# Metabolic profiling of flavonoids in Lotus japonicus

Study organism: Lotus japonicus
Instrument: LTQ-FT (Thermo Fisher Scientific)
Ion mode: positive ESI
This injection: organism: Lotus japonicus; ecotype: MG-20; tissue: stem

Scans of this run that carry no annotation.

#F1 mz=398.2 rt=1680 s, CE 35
183.0|0.092, 200.9|0.263, 219.0|1.000, 380.6|0.080

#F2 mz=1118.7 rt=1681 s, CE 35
888.3|0.447, 888.9|0.312, 889.1|0.265, 924.3|0.375, 941.1|0.481, 996.8|0.274, 1003.5|0.494, 1053.7|0.324, 1099.1|0.356, 1099.6|0.529, 1100.1|0.294, 1100.4|0.375, 1101.3|1.000, 1101.4|0.948

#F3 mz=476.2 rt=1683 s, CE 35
147.0|0.458, 149.9|0.082, 165.0|0.635, 189.0|0.196, 207.0|0.313, 258.7|0.111, 260.9|0.138, 279.0|1.000, 294.9|0.085, 296.9|0.164, 308.8|0.294, 312.0|0.110, 326.6|0.325, 343.9|0.122

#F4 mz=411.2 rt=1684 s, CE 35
184.9|0.437, 249.1|1.000, 329.2|0.340, 341.8|0.421, 342.8|0.382, 343.8|0.768, 367.0|0.369, 368.8|0.797, 368.9|0.801, 369.8|0.874, 370.8|0.463, 392.9|0.508, 393.2|0.405, 393.8|0.453

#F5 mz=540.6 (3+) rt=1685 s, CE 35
427.1|0.062, 491.1|0.225, 491.4|0.174, 491.8|0.059, 494.7|0.056, 495.0|0.059, 498.2|0.057, 509.6|0.130, 525.7|0.121, 526.0|0.063, 736.2|1.000, 736.8|0.875, 737.2|0.372, 737.7|0.064

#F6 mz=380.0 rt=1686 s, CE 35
309.9|0.114, 311.0|0.322, 311.9|1.000, 312.9|0.142

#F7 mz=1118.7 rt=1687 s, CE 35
810.7|0.486, 879.7|0.317, 888.5|0.598, 931.9|0.296, 932.4|0.395, 952.4|0.399, 980.6|0.300, 1060.3|0.526, 1066.1|0.522, 1099.3|0.489, 1100.3|0.727, 1101.1|0.567, 1101.3|0.814, 1101.5|1.000

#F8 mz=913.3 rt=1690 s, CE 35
287.0|0.896, 288.1|0.055, 433.0|1.000, 433.9|0.101, 735.0|0.078, 765.0|0.044, 767.2|0.056, 768.0|0.086, 814.7|0.050, 852.7|0.053, 854.9|0.045, 867.5|0.061, 893.7|0.078, 895.5|0.065

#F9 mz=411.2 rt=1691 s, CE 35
184.9|0.072, 249.0|0.131, 341.8|0.111, 343.9|0.161, 352.9|0.084, 363.9|1.000, 364.8|0.142, 365.9|0.396, 367.9|0.086, 368.8|0.144, 369.0|0.127, 369.2|0.119, 370.8|0.199, 391.9|0.095

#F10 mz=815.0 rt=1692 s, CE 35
241.9|0.092, 343.8|0.138, 345.7|0.110, 345.9|0.115, 437.9|0.808, 438.9|0.139, 439.9|1.000, 440.8|0.106, 441.8|0.245, 455.5|0.066, 457.2|0.051, 531.8|0.130, 533.8|0.138, 616.9|0.056

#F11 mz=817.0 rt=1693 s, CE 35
241.9|0.069, 343.9|0.096, 345.9|0.173, 347.8|0.073, 437.9|0.425, 438.9|0.078, 439.8|1.000, 440.8|0.186, 441.8|0.379, 443.9|0.062, 457.7|0.066, 531.9|0.089, 533.9|0.146, 619.0|0.077

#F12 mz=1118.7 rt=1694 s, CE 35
811.2|0.399, 859.7|0.436, 904.1|0.412, 990.7|0.325, 1054.4|0.410, 1070.3|0.651, 1072.2|0.499, 1084.0|0.343, 1098.7|0.540, 1099.6|0.553, 1100.6|0.323, 1100.8|0.452, 1101.2|0.801, 1101.4|1.000
